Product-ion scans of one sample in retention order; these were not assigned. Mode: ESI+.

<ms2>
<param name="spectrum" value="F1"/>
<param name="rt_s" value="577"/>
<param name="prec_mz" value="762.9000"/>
<Mz>87.0503 99.0846 115.0798 117.0956 157.1268 166.1313 175.1362 186.1302 233.1793 244.1693 273.1918 331.2086 380.2504 389.2492 409.2695 438.2943 438.7891 447.2950 448.3025 467.3146 467.8147 487.3295 496.3326 496.8316 505.3388 506.3370 525.3521 525.8569 554.3732 563.3798 621.4187 622.4219 679.4590 680.4577 737.5034 738.4992</Mz>
<rel_int>31 39 28 100 63 30 90 45 56 32 24 25 37 34 51 65 38 90 33 66 34 21 65 39 68 24 53 32 44 63 67 22 56 24 81 24</rel_int>
</ms2>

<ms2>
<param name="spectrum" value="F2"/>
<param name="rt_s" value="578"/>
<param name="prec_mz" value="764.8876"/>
<Mz>87.0499 99.0850 108.0909 115.0801 117.0959 157.1264 175.1365 186.1277 233.1784 313.2015 351.2310 380.2451 380.7502 389.2524 409.2686 409.7693 438.2926 438.7946 447.2943 467.3057 467.8148 496.3314 496.8351 497.3310 505.3369 525.3516 554.3758 554.8709 563.3790 583.3951 621.4184 622.4260 679.4611 680.4688 737.5032 738.5106</Mz>
<rel_int>29 34 26 43 56 35 66 37 57 28 23 29 19 40 73 26 100 29 64 65 41 53 37 21 52 48 46 31 37 34 54 26 49 25 57 31</rel_int>
</ms2>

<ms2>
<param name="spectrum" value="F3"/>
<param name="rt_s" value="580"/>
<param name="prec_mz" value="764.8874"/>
<Mz>87.0499 99.0845 115.0804 117.0955 157.1080 157.1228 175.1374 186.1286 233.1794 313.2041 371.2448 380.2498 389.2532 409.2705 409.7673 438.2904 438.7946 447.2961 467.3139 467.8151 496.3349 496.8325 505.3372 525.3523 525.8560 554.3739 554.8710 563.3770 564.3821 583.4013 583.8949 621.4184 679.4615 680.4620 737.5003 738.5108</Mz>
<rel_int>31 50 30 100 33 28 70 33 38 24 26 37 44 73 24 89 41 73 70 41 63 42 60 52 46 51 27 45 26 28 34 43 51 24 62 28</rel_int>
</ms2>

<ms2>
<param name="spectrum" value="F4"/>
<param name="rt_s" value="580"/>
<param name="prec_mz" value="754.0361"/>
<Mz>81.0378 87.0498 108.0901 115.0816 117.0962 137.1135 157.1267 166.1322 175.1366 186.1284 203.1291 215.1481 233.1782 284.8144 291.2163 331.2084 351.2380 371.2521 380.2444 389.2503 418.2576 438.2958 447.2925 467.3158 487.3305 496.3280 505.3364 506.3365 525.3586 554.3730 563.3770 564.3835 583.3873 621.4183 679.4548 737.5032</Mz>
<rel_int>18 100 38 27 90 26 33 20 60 31 39 15 43 17 21 13 13 13 21 22 15 17 47 16 16 26 38 20 16 20 35 16 16 32 19 35</rel_int>
</ms2>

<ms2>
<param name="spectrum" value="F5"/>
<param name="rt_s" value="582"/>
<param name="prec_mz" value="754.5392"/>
<Mz>87.0493 99.0858 108.0912 115.0814 117.0960 137.1114 157.1270 175.1381 186.1289 195.1545 200.1263 203.1329 215.1640 229.1465 233.1807 234.1845 255.1612 291.2216 313.2046 351.2317 380.2532 389.2510 409.2705 438.2916 447.2948 467.3105 467.8120 496.3329 496.8399 505.3394 506.3490 525.3561 563.3793 621.4120 679.4641 737.5001</Mz>
<rel_int>100 23 15 24 64 14 23 53 15 13 17 30 11 10 37 15 9 13 9 12 16 17 15 22 29 20 10 22 13 33 15 16 21 23 26 17</rel_int>
</ms2>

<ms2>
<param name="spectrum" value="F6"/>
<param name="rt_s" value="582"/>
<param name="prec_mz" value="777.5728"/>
<Mz>99.0855 108.0896 117.0963 157.1104 157.1264 175.1377 179.1216 215.1488 233.1771 331.2150 373.2405 375.2349 389.2553 409.7726 431.2836 433.2841 438.2922 447.2965 460.3042 467.3113 489.3128 491.3252 496.3350 518.3457 518.8453 549.3611 554.3713 563.3761 576.3776 607.4102 621.4167 665.4452 679.4667 723.4960 724.4841 737.4932</Mz>
<rel_int>41 29 100 26 55 79 31 45 62 24 30 32 37 25 43 41 32 41 44 46 27 50 47 31 37 24 28 25 26 34 43 27 42 35 30 42</rel_int>
</ms2>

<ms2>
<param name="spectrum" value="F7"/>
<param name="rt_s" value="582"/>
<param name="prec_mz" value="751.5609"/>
<Mz>81.0378 87.0497 99.0865 101.1013 108.0915 115.0811 117.0959 145.0930 157.1275 175.1376 186.1271 195.1568 203.1311 215.1472 233.1789 261.1744 273.1880 291.2191 313.2009 359.2102 380.2565 389.2545 417.2488 438.2878 447.2941 467.3158 487.3239 505.3375 533.3329 563.3815 564.3845 621.4197 679.4553 680.4592 711.9508 737.5056</Mz>
<rel_int>7 100 23 13 29 28 64 10 27 40 11 8 27 7 30 15 9 15 9 7 9 16 11 7 10 11 7 21 8 21 7 18 13 8 14 13</rel_int>
</ms2>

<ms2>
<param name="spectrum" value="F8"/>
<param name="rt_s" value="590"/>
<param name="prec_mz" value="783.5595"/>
<Mz>81.0378 87.0494 99.0858 108.0902 115.0814 117.0956 145.0919 157.1296 175.1348 190.9063 203.1339 204.1367 215.1662 233.1790 261.1732 284.8157 341.1930 475.2939 505.3381 515.3210 744.0122 764.1959 764.5314 764.8621 779.5444 779.7939 779.8702 780.0307 780.2100 780.5329 781.0387 783.5546</Mz>
<rel_int>13 100 7 7 15 31 9 10 23 10 26 9 7 14 19 8 8 10 7 7 11 15 24 19 30 7 70 8 36 15 7 11</rel_int>
</ms2>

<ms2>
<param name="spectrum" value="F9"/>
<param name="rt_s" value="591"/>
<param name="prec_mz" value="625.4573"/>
<Mz>99.0860 108.0908 117.0953 133.0912 184.8945 291.9377 299.0626 355.0719 389.2551 455.9929 467.3109 475.3044 540.0096 558.0107 621.4203 621.9001 622.0296 623.0314</Mz>
<rel_int>4 6 4 4 4 3 6 5 5 4 4 4 8 6 5 3 100 21</rel_int>
</ms2>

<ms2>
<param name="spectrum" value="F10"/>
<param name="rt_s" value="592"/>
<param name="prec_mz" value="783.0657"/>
<Mz>87.0497 88.0535 91.9725 99.0848 101.0995 115.0769 117.0956 145.0899 157.1242 175.1376 200.1271 203.1326 229.1470 233.1763 261.1693 284.8174 319.2203 341.1971 417.2469 475.2844 487.3220 762.5063 763.0161 764.1967 764.5162 764.8638 765.2045 779.2040 779.5383 779.8749 780.2048 780.5470</Mz>
<rel_int>100 11 7 8 6 8 25 7 21 15 18 25 7 10 13 14 7 9 9 6 6 7 7 15 20 15 6 68 83 73 18 19</rel_int>
</ms2>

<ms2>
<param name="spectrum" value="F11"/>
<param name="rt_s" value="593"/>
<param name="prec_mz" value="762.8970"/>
<Mz>99.0859 108.0911 115.0812 117.0955 157.1079 157.1273 175.1371 186.1281 215.1513 233.1782 244.1714 371.2455 380.2484 389.2540 409.2684 409.7732 438.2913 438.7939 447.2943 467.3125 467.8098 496.3315 496.8342 497.3350 505.3366 525.3528 525.8542 554.3726 554.8731 563.3767 583.3969 621.4189 679.4615 680.4592 737.5017 738.5027</Mz>
<rel_int>25 31 40 100 35 46 75 40 34 49 28 28 44 61 77 29 79 39 95 80 36 66 41 27 56 51 28 71 28 58 37 61 69 28 74 29</rel_int>
</ms2>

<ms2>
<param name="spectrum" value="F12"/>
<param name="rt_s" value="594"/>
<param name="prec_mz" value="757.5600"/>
<Mz>87.0498 99.0858 108.0910 115.0803 117.0961 137.1105 157.1087 157.1274 166.1318 175.1381 186.1291 215.1523 233.1782 244.1704 291.2174 351.2291 380.2502 389.2533 409.2693 438.2896 438.7924 447.2948 467.3105 467.8111 496.3324 496.8307 505.3361 525.3518 554.3760 563.3792 583.3973 621.4225 679.4628 680.4653 737.5065 738.5058</Mz>
<rel_int>22 28 37 40 98 31 28 43 22 100 51 29 72 22 23 32 29 40 28 45 25 74 53 25 36 27 75 33 36 76 27 57 52 27 56 25</rel_int>
</ms2>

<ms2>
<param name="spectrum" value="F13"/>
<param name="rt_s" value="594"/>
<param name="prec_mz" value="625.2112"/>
<Mz>117.0972 157.1274 175.1317 190.9052 225.0421 409.2699 455.9892 475.9998 477.9854 496.3250 504.8401 540.0082 540.3515 558.0231 622.0291 623.0338</Mz>
<rel_int>6 4 4 4 4 3 3 7 5 6 3 11 4 4 100 28</rel_int>
</ms2>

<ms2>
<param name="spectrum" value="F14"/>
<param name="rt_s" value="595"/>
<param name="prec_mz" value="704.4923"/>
<Mz>99.0880 108.0912 115.0797 117.0982 157.1278 175.1404 177.1255 215.1645 223.0705 233.1795 284.8123 355.0721 359.0323 371.2489 447.3087 467.3138 496.3406 545.3605 583.3929 605.4244 608.3950 612.4050 636.9061 684.9631 685.2274 685.4527 701.4710 702.8148 702.9892</Mz>
<rel_int>18 18 20 22 100 18 23 15 14 31 16 18 17 16 15 22 17 15 17 13 15 13 17 14 14 27 16 14 13</rel_int>
</ms2>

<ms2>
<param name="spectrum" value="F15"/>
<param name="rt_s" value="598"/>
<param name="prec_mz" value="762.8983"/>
<Mz>87.0496 99.0852 115.0800 117.0959 157.1058 157.1267 175.1367 186.1283 215.1486 233.1781 273.1884 351.2273 371.2447 380.2496 380.7505 389.2542 409.2723 409.7734 438.2897 438.7879 447.2944 467.3117 467.8100 496.3333 496.8315 505.3342 506.3385 525.3547 525.8561 554.3728 563.3792 583.3930 621.4203 679.4606 737.5045 738.5086</Mz>
<rel_int>29 46 31 100 30 50 87 34 30 49 24 27 37 30 22 40 65 33 74 46 82 61 32 59 44 78 23 48 37 38 65 36 59 68 86 28</rel_int>
</ms2>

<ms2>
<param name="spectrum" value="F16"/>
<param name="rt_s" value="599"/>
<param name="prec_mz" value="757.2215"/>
<Mz>87.0502 99.0860 108.0897 115.0796 117.0959 137.1120 157.1097 157.1258 175.1374 186.1272 215.1491 233.1789 244.1655 313.2007 331.2139 351.2271 380.2491 389.2520 409.2663 409.7701 429.2868 438.2903 438.7916 447.2937 448.3008 467.3141 496.3339 505.3365 525.3510 554.3738 563.3812 583.3947 621.4190 679.4606 737.5005 738.4984</Mz>
<rel_int>23 40 20 26 100 25 24 33 70 26 21 47 21 16 13 14 19 32 31 14 16 23 14 73 18 43 31 55 23 19 57 22 51 65 52 14</rel_int>
</ms2>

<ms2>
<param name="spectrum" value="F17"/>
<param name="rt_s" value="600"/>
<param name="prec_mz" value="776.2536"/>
<Mz>73.0530 91.0634 117.0966 149.0498 167.0606 223.0677 224.0684 225.0468 233.1801 239.0963 281.0554 285.0129 286.0110 297.0853 298.0876 299.0652 300.0655 301.0617 341.0207 355.0722 356.0740 357.0701 358.0670 359.0300 360.0330 361.0277 371.1057 372.1066 373.0901 374.0865 415.0361 429.0921 430.0897 445.1244 503.1064 737.5009</Mz>
<rel_int>5 4 5 7 7 38 6 11 4 4 7 20 5 12 5 47 14 8 6 100 33 20 4 37 14 7 27 10 8 4 4 22 7 5 4 4</rel_int>
</ms2>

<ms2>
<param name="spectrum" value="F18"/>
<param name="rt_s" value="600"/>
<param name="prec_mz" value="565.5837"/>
<Mz>158.9693 184.8899 281.3012 282.2825 283.2831 284.8224 299.3103 300.3150 309.3310 310.2354 310.3142 311.3184 312.3156 327.3403 328.3443 562.3317 562.3914 563.3337 563.3807</Mz>
<rel_int>4 5 13 92 17 5 32 5 17 3 100 22 5 23 6 5 3 7 18</rel_int>
</ms2>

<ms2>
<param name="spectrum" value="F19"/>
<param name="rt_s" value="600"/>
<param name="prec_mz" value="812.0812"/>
<Mz>81.0365 87.0491 99.0849 108.0932 115.0815 117.0968 157.1289 175.1380 186.1297 201.1297 203.1319 229.1490 233.1766 395.2561 438.2974 447.2910 475.2827 477.2963 482.3196 496.3250 505.3401 511.3383 525.3455 563.3690 564.3880 593.3900 598.4091 621.4331 627.4224 651.4330 679.4535 709.4642 710.4770 737.4946 767.5238 795.5473</Mz>
<rel_int>13 100 28 12 34 54 25 46 14 12 31 13 28 20 13 24 15 14 20 23 16 21 14 14 13 19 14 11 15 12 13 16 15 17 17 17</rel_int>
</ms2>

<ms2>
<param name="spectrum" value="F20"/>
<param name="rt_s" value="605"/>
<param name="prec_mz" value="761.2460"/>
<Mz>87.0496 99.0865 117.0969 157.1083 157.1260 175.1379 186.1275 233.1786 313.2022 351.2317 371.2424 380.2510 389.2544 409.2693 409.7710 438.2912 438.7920 447.2953 467.3120 467.8126 496.3325 496.8417 505.3369 525.3553 554.3759 563.3774 564.3849 583.3928 612.4157 621.4193 622.4214 641.4376 679.4602 680.4691 737.5056 738.4999</Mz>
<rel_int>29 27 97 32 46 78 51 45 33 28 31 41 52 87 25 100 48 81 84 44 72 24 73 67 51 72 23 38 36 64 25 27 76 30 69 29</rel_int>
</ms2>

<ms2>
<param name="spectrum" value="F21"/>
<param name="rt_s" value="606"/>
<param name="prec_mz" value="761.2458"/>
<Mz>87.0503 99.0864 115.0811 117.0959 157.1097 157.1271 175.1372 186.1283 233.1786 371.2410 380.2490 380.7505 389.2546 409.2687 409.7702 438.2892 438.7946 447.2953 467.3118 467.8148 468.3127 496.3340 496.8340 505.3382 525.3572 525.8557 554.3722 563.3770 583.3964 583.8983 621.4164 622.4230 679.4612 680.4579 737.5001 738.5111</Mz>
<rel_int>26 47 26 78 34 31 65 33 31 30 51 23 47 100 25 69 44 77 68 32 23 73 40 58 50 35 35 66 37 30 43 25 58 23 72 33</rel_int>
</ms2>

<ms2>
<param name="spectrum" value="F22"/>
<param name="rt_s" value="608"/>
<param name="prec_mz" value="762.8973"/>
<Mz>99.0863 108.0917 115.0793 117.0963 157.1102 157.1237 175.1367 186.1286 233.1782 313.2009 371.2408 380.2504 389.2529 409.2702 409.7723 438.2904 438.7917 447.2932 467.3113 467.8156 496.3353 496.8367 505.3328 525.3516 525.8619 554.3773 554.8705 563.3774 564.3781 583.3911 621.4184 622.4321 679.4652 680.4617 737.5051 738.5051</Mz>
<rel_int>47 45 43 96 31 27 66 50 46 28 29 51 65 89 27 83 33 77 100 48 79 31 66 58 27 30 27 63 35 39 62 31 84 29 83 28</rel_int>
</ms2>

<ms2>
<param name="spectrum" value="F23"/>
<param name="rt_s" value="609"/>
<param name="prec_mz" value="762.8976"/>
<Mz>87.0497 115.0788 117.0961 157.1279 175.1369 186.1273 215.1514 233.1783 244.1700 313.2019 342.2196 371.2433 380.2462 389.2559 409.2690 409.7703 438.2909 438.7955 447.2944 467.3105 467.8120 496.3319 496.8333 505.3368 525.3511 525.8526 554.3722 554.8765 563.3787 583.3979 612.4103 621.4181 622.4244 679.4642 680.4689 737.5007</Mz>
<rel_int>40 32 100 47 61 25 27 34 23 29 23 25 41 45 56 29 91 34 83 73 34 74 34 49 53 29 37 29 77 22 25 52 29 68 31 65</rel_int>
</ms2>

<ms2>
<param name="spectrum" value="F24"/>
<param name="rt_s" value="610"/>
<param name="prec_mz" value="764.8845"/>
<Mz>99.0865 115.0805 117.0973 157.1280 175.1373 215.1494 233.1782 331.2163 351.2294 380.2486 380.7508 389.2522 409.2697 409.7680 438.2908 438.7949 447.2931 448.2951 467.3100 467.8103 496.3329 496.8325 505.3375 506.3389 525.3535 525.8596 554.3792 554.8779 563.3759 583.4036 583.9002 621.4180 670.4587 679.4592 680.4636 737.5033</Mz>
<rel_int>31 30 52 27 56 37 32 30 37 61 26 63 88 29 100 48 85 27 85 31 70 39 60 32 94 46 45 40 54 41 33 42 25 55 28 64</rel_int>
</ms2>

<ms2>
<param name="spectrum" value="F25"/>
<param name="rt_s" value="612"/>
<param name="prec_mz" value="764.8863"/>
<Mz>117.0960 157.1080 157.1270 175.1374 186.1290 215.1494 233.1795 351.2281 380.2490 380.7570 389.2529 409.2728 409.7698 438.2888 438.7967 447.2928 448.2968 467.3110 467.8079 496.3348 496.8418 505.3378 525.3564 525.8535 554.3735 554.8781 563.3750 564.3798 583.3956 583.9058 621.4185 679.4615 737.5026 738.5020 762.5120 763.0081</Mz>
<rel_int>43 30 33 57 31 29 38 27 76 25 39 67 24 83 50 52 25 100 32 77 45 66 39 30 35 40 51 25 27 27 36 61 72 28 37 34</rel_int>
</ms2>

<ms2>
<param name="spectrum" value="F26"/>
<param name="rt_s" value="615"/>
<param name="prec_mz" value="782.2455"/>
<Mz>87.0498 99.0859 101.1016 115.0808 117.0955 137.1122 157.1099 175.1373 186.1281 215.1469 233.1781 313.2014 380.2470 389.2495 409.2769 438.2936 438.7907 447.2949 467.3131 467.8152 496.3279 496.8318 505.3348 525.3571 525.8502 554.3732 563.3760 583.3932 583.8954 621.4233 679.4623 737.5051 738.5095 779.2009 779.5340 779.7864</Mz>
<rel_int>63 49 29 42 99 23 53 58 46 30 53 28 64 44 50 100 54 70 62 35 39 43 56 44 49 31 38 47 37 43 52 51 23 38 23 29</rel_int>
</ms2>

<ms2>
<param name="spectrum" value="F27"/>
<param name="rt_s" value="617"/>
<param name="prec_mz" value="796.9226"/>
<Mz>81.0376 99.0855 117.0970 137.1099 157.1278 175.1358 179.1245 186.1303 233.1786 313.2071 373.2404 380.2473 389.2547 402.2629 409.2669 431.2814 438.2921 467.3122 489.3194 491.3239 496.3326 505.3340 518.3461 525.3552 547.3652 547.8683 554.8777 583.4008 605.4179 607.4028 663.4426 679.4553 737.5089 781.5317 782.5386 793.4854</Mz>
<rel_int>32 44 92 49 73 100 32 37 75 47 32 45 43 42 45 65 43 42 55 42 59 43 58 45 43 40 33 51 39 37 36 42 41 43 35 33</rel_int>
</ms2>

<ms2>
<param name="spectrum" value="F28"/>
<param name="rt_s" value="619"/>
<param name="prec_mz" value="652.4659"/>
<Mz>99.0856 115.0820 117.0944 133.0888 175.1367 233.1791 342.2219 380.2504 380.7496 381.2343 389.2502 397.2540 409.2705 409.7739 431.2878 438.2814 438.7878 439.2806 447.2957 460.3028 467.3082 467.8166 468.3008 496.3380 496.8362 497.8239 507.3171 518.3491 526.3431 526.8536 547.3586 554.3744 563.3828 565.3633 584.3911 621.4213</Mz>
<rel_int>77 57 73 44 69 48 49 96 56 74 97 54 54 93 54 100 47 55 89 46 61 72 50 72 54 50 48 63 67 65 57 78 49 54 52 58</rel_int>
</ms2>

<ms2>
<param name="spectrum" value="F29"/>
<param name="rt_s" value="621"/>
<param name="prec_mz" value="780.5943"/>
<Mz>87.0511 99.0845 115.0814 117.0961 157.1268 175.1367 186.1286 233.1793 313.2025 371.2456 380.2505 389.2562 409.2708 409.7693 438.2904 438.7912 447.2986 467.3153 467.8136 496.3315 496.8324 505.3369 506.3445 524.3485 525.3592 525.8564 554.3705 563.3751 583.3941 621.4225 622.4236 641.4349 679.4651 680.4745 737.5039 738.5035</Mz>
<rel_int>50 34 45 100 44 63 31 38 40 35 54 45 56 27 99 43 72 86 27 92 30 68 21 23 56 46 45 64 60 44 39 25 61 25 53 39</rel_int>
</ms2>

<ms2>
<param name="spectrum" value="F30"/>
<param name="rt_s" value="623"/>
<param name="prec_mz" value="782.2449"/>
<Mz>87.0506 99.0853 115.0808 117.0958 157.1270 175.1375 186.1284 233.1779 244.1700 273.1896 291.2197 371.2493 380.2491 389.2536 409.2685 409.7690 438.2932 438.7971 447.2925 467.3083 467.8107 496.3337 496.8363 505.3383 525.3521 525.8518 554.3735 554.8766 563.3776 583.3980 612.4223 612.9229 621.4209 622.4249 679.4609 737.5002</Mz>
<rel_int>29 33 28 85 45 73 83 42 34 26 29 31 51 55 65 26 83 34 80 100 45 85 45 65 77 40 29 34 58 48 36 26 57 35 55 72</rel_int>
</ms2>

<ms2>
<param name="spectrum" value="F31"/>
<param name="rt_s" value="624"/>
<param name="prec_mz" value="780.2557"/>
<Mz>99.0861 115.0799 117.0960 157.1263 175.1377 186.1296 197.1194 215.1513 233.1769 291.2152 342.2239 351.2323 380.2470 380.7484 389.2577 409.2712 438.2905 438.7917 447.2923 467.3112 467.8148 496.3323 496.8301 505.3375 525.3534 525.8531 554.3757 554.8732 563.3783 612.4197 612.9216 621.4144 679.4645 680.4675 737.5016 738.5093</Mz>
<rel_int>34 37 100 55 71 35 28 36 57 27 28 34 63 28 55 88 88 43 53 85 85 100 38 49 73 43 43 28 41 29 26 50 70 28 53 32</rel_int>
</ms2>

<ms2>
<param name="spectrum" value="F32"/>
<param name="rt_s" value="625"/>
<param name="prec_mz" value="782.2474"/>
<Mz>87.0512 99.0857 108.0918 117.0953 157.1255 175.1374 186.1284 215.1493 233.1792 313.2019 380.2522 380.7491 389.2522 409.2690 429.2857 438.2931 438.7951 447.2940 467.3167 467.8162 496.3329 496.8326 497.3352 505.3371 506.3348 525.3564 525.8590 554.3759 554.8768 563.3785 583.3992 612.4148 621.4174 679.4667 737.5013 738.4995</Mz>
<rel_int>43 38 31 100 39 59 23 35 37 32 37 24 48 46 29 71 34 86 55 35 39 50 22 57 25 42 27 52 31 47 28 26 63 55 66 26</rel_int>
</ms2>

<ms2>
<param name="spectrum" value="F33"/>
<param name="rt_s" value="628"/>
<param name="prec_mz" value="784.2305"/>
<Mz>99.0857 117.0965 157.1282 175.1373 186.1311 215.1502 233.1785 244.1691 331.2141 351.2278 380.2487 389.2542 409.2667 409.7762 438.2921 438.7917 447.2960 448.2975 467.3119 467.8093 496.3305 496.8320 505.3372 524.3437 525.3519 525.8594 554.3727 554.8735 563.3817 564.3801 583.3965 583.8979 621.4199 679.4601 737.5012 738.5004</Mz>
<rel_int>33 50 36 53 30 39 49 30 37 42 59 54 64 28 100 45 76 27 71 53 92 44 67 31 56 44 60 38 34 31 35 36 62 55 49 32</rel_int>
</ms2>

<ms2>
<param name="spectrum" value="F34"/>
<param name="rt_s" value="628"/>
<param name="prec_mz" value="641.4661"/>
<Mz>87.0500 117.0952 175.1388 216.9271 233.1770 359.2234 380.2520 387.2408 389.2545 409.2711 424.2731 438.2884 446.2856 467.3117 467.8199 475.3052 489.3210 518.3425 525.3594 525.8560 554.8763 563.3704 576.4004 617.4092 621.4138</Mz>
<rel_int>70 47 100 59 72 49 75 49 59 52 51 90 67 95 74 75 50 53 81 47 62 58 46 49 54</rel_int>
</ms2>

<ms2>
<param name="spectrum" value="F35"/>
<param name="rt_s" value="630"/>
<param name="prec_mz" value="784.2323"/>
<Mz>108.0923 115.0797 117.0953 157.1089 175.1373 186.1280 215.1468 233.1800 244.1684 313.2008 342.2244 351.2267 371.2450 380.2477 389.2539 409.2677 438.2888 438.7932 447.2974 467.3113 467.8108 468.3087 496.3345 496.8354 505.3328 525.3530 525.8541 554.3737 554.8746 563.3789 583.3961 612.4094 621.4175 679.4589 737.5056 738.4976</Mz>
<rel_int>28 25 67 51 54 63 26 37 32 25 24 41 38 57 58 76 87 54 97 100 59 26 80 41 45 76 54 57 32 61 40 34 46 60 63 29</rel_int>
</ms2>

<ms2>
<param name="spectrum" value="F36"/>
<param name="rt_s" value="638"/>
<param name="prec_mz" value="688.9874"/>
<Mz>87.0514 89.0637 115.0797 117.0961 157.1275 175.1347 216.9285 226.9574 233.1792 342.2283 373.2368 380.2436 389.2516 415.9442 431.2813 438.7912 460.8074 467.3113 467.8183 489.3224 490.3134 496.3322 518.3377 525.3515 548.8539 554.8740 570.3694 577.8755 583.3909 593.3805 605.4092 621.4199 641.4392 679.4641 681.4338 686.4606</Mz>
<rel_int>85 57 51 100 63 40 49 57 63 43 50 74 66 55 61 47 49 57 54 55 57 91 43 79 49 47 69 51 41 41 49 46 48 46 43 41</rel_int>
</ms2>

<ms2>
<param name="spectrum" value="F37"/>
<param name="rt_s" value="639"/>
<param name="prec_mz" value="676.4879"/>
<Mz>117.0960 133.0905 158.9660 186.1297 233.1789 255.1557 380.2519 389.2461 409.2690 410.2657 431.2903 438.2911 447.2891 460.3039 467.3126 489.3218 496.3291 496.8311 505.3416 525.3494 525.8476 526.3501 554.3729 554.8612 555.3659 563.3693 583.3885 583.8962 598.4039 621.4157 641.9330 673.4558 673.7053 673.9504 674.2097 674.4562</Mz>
<rel_int>93 46 41 48 39 39 48 48 70 38 45 40 42 55 95 49 63 95 40 74 60 49 100 59 43 53 55 55 39 38 42 90 81 77 100 47</rel_int>
</ms2>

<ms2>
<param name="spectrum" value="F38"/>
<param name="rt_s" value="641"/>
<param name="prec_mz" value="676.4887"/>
<Mz>87.0499 115.0817 117.0952 133.0923 157.1281 175.1371 233.1783 375.2388 380.2465 380.7484 389.2518 402.2632 409.2711 438.7910 439.2861 447.2969 454.9652 467.3113 482.3163 490.3109 496.3309 496.8358 511.3334 525.3530 554.3727 563.3848 583.3947 583.8984 612.4183 621.4191 673.4627 673.7092 673.9609 674.2087 674.4573</Mz>
<rel_int>84 37 65 32 44 51 45 31 56 32 55 43 73 40 35 63 35 53 41 33 87 34 45 72 31 36 68 42 96 47 41 100 60 42 51</rel_int>
</ms2>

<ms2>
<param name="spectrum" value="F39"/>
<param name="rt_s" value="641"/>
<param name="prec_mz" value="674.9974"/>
<Mz>99.0859 108.0909 117.0956 137.1125 157.1093 175.1376 186.1248 216.9281 233.1766 351.2268 380.2500 381.2515 389.2502 402.2545 409.2697 438.2997 447.2941 467.3112 467.8164 469.3010 487.3279 490.3122 496.3350 497.3289 505.3393 525.3580 551.3412 554.3687 555.3775 563.3729 583.3769 583.9059 612.4116 621.4212 665.4346 673.4578</Mz>
<rel_int>44 52 63 40 45 90 56 55 45 39 76 54 83 42 71 61 58 61 72 39 42 41 77 39 62 52 46 79 40 79 51 51 48 87 42 100</rel_int>
</ms2>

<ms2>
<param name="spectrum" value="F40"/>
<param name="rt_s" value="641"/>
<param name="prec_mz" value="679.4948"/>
<Mz>117.0943 175.1409 186.1297 226.9568 380.2516 389.2524 409.2701 415.9489 431.2799 438.2950 447.2917 467.3055 467.8142 490.3176 496.3250 496.8391 505.3475 525.3477 554.3726 562.3749 563.3824 577.3729 583.3925 583.8952 621.4175 641.9567 662.7044 670.4744 675.9534 676.4518 677.4167 677.4572 677.5969 677.7101 677.8462 677.9600</Mz>
<rel_int>12 7 10 10 12 8 6 5 6 7 8 12 7 7 6 11 7 12 10 6 5 6 10 5 6 6 5 5 5 8 44 67 6 100 5 61</rel_int>
</ms2>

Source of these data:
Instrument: impact
Method: LC-MS C18 positive ESI, maXis Impact
Run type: blank
